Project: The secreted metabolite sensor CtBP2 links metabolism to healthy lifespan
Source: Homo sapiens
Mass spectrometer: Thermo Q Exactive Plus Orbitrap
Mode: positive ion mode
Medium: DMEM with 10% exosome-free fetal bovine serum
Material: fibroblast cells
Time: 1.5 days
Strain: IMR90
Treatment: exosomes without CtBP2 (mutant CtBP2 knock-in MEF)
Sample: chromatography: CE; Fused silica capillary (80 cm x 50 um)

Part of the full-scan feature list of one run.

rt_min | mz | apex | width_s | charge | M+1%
8.65 | 148.080 | 3.9e5 | 4 | - | -
8.65 | 769.080 | 2.3e5 | 6 | - | -
8.66 | 102.055 | 1.5e6 | 4 | - | -
8.66 | 65.060 | 4.4e5 | 5 | - | -
8.66 | 152.210 | 1.6e5 | 4 | - | -
8.67 | 166.086 | 5.8e6 | 2 | - | -
8.67 | 148.064 | 7.0e5 | 5 | - | -
8.67 | 148.081 | 2.8e5 | 2 | - | -
8.67 | 209.059 | 1.7e5 | 4 | - | -
8.69 | 167.089 | 1.7e6 | 2 | - | -
8.69 | 263.123 | 3.3e5 | 4 | 1 | 12
8.69 | 148.081 | 1.6e5 | 2 | - | -
8.69 | 120.081 | 1.8e6 | 2 | - | -
8.70 | 313.139 | 3.5e5 | 4 | 1 | 19
8.70 | 103.054 | 1.7e5 | 2 | - | -
8.71 | 120.081 | 3.4e6 | 2 | 1 | 7
8.72 | 166.086 | 4.8e7 | 3 | 1 | 10
8.72 | 176.103 | 3.2e5 | 5 | 1 | 6
8.73 | 331.164 | 9.9e5 | 4 | 1 | 19
8.74 | 120.081 | 3.4e6 | 3 | 1 | 7
8.74 | 132.076 | 7.3e5 | 10 | - | -
8.74 | 121.084 | 2.6e5 | 4 | - | -
8.74 | 103.054 | 2.4e5 | 3 | - | -
8.74 | 167.083 | 1.6e5 | 5 | 1 | 13
8.75 | 65.060 | 3.8e5 | 4 | 1 | 3
8.75 | 166.090 | 1.7e5 | 4 | - | -
8.76 | 132.077 | 9.2e5 | 3 | - | -
8.77 | 116.070 | 2.4e5 | 5 | - | -
8.78 | 148.060 | 2.7e6 | 2 | - | -
8.78 | 166.053 | 2.8e5 | 6 | - | -
8.84 | 132.077 | 1.0e6 | 3 | 1 | 0
8.85 | 166.053 | 3.1e5 | 9 | - | -
8.90 | 118.086 | 8.5e6 | 3 | 1 | 5
8.91 | 235.165 | 8.2e5 | 4 | 1 | 9
8.92 | 165.054 | 3.0e5 | 2 | - | -
8.93 | 118.086 | 7.7e6 | 3 | 1 | 6
8.93 | 183.084 | 1.7e6 | 2 | 1 | 14
8.94 | 182.081 | 3.6e7 | 2 | 1 | 0
8.95 | 183.084 | 4.0e6 | 3 | 1 | 0
8.95 | 136.075 | 1.2e6 | 4 | 1 | 8
8.95 | 65.060 | 4.5e5 | 3 | - | -
8.95 | 119.049 | 1.5e5 | 4 | 1 | 10
8.96 | 363.154 | 2.1e6 | 4 | 1 | 17
8.96 | 165.054 | 1.5e6 | 3 | 1 | 8
8.96 | 123.044 | 3.4e5 | 4 | 1 | 7
8.97 | 166.053 | 2.7e5 | 3 | - | -
8.99 | 183.084 | 2.7e6 | 2 | 1 | 0
9.00 | 166.053 | 3.2e5 | 2 | - | -
9.14 | 166.053 | 3.3e5 | 3 | - | -
9.14 | 469.202 | 1.8e5 | 4 | 1 | 19
9.16 | 132.077 | 6.9e5 | 3 | - | -
9.19 | 132.077 | 7.6e5 | 4 | - | -
9.20 | 88.039 | 5.5e5 | 3 | - | -
9.20 | 134.044 | 2.4e7 | 2 | 1 | 4
9.21 | 267.082 | 1.1e6 | 3 | 1 | 8
9.21 | 88.039 | 7.4e5 | 3 | 1 | 3
9.21 | 116.034 | 5.1e5 | 3 | 1 | 4
9.22 | 134.044 | 2.4e7 | 4 | 1 | 5
9.23 | 134.044 | 2.0e7 | 3 | 1 | 6
9.23 | 65.060 | 2.6e5 | 3 | 1 | 4
9.25 | 214.051 | 1.8e5 | 4 | 2 | 18
9.28 | 164.055 | 1.5e5 | 4 | 1 | 5
9.29 | 132.077 | 7.0e5 | 7 | - | -
9.31 | 132.077 | 6.1e5 | 9 | - | -
9.34 | 166.053 | 6.3e5 | 3 | 1 | 5
9.41 | 418.630 | 1.9e5 | 4 | 2 | 31
9.42 | 132.077 | 5.7e5 | 4 | - | -
9.51 | 132.077 | 6.0e5 | 5 | - | -
9.52 | 132.065 | 1.8e6 | 2 | 1 | 6
9.52 | 182.048 | 8.0e5 | 2 | - | -
9.52 | 191.066 | 2.9e5 | 4 | 1 | 6
9.53 | 132.065 | 2.0e6 | 4 | 1 | 6
9.54 | 182.048 | 1.1e6 | 3 | 1 | 5
9.54 | 278.572 | 2.8e5 | 5 | 2 | 19
9.55 | 205.082 | 1.8e5 | 4 | 1 | 7
9.58 | 150.969 | 1.7e5 | 6 | 1 | 2
9.60 | 132.076 | 6.8e5 | 10 | - | -
9.64 | 307.083 | 5.1e7 | 3 | 2 | 24
9.65 | 613.159 | 5.3e6 | 4 | 1 | 21
9.65 | 308.081 | 4.1e6 | 5 | 2 | 21
9.65 | 65.060 | 4.4e5 | 4 | - | -
9.65 | 68.127 | 2.3e5 | 4 | - | -
9.67 | 308.090 | 4.3e6 | 5 | 1 | 11
9.67 | 307.075 | 2.4e5 | 4 | - | -
9.68 | 276.118 | 5.7e5 | 9 | 1 | 12
9.69 | 65.060 | 5.2e5 | 3 | 1 | 3
9.71 | 132.077 | 7.6e5 | 2 | - | -
9.71 | 182.081 | 1.7e5 | 2 | - | -
9.71 | 243.074 | 2.9e5 | 6 | 1 | 7
9.74 | 178.071 | 2.3e5 | 4 | 1 | 6
9.75 | 132.076 | 7.6e5 | 3 | - | -
9.77 | 132.077 | 8.0e5 | 5 | - | -
9.79 | 164.055 | 1.7e5 | 5 | 1 | 5
9.83 | 132.077 | 7.7e5 | 2 | - | -
9.87 | 132.077 | 7.9e5 | 2 | - | -
9.99 | 132.077 | 7.4e5 | 2 | 1 | 0
10.07 | 132.077 | 8.0e5 | 3 | - | -
10.07 | 247.129 | 2.0e5 | 5 | 1 | 10
10.10 | 132.077 | 7.8e5 | 5 | - | -
10.11 | 266.123 | 3.3e5 | 2 | - | -
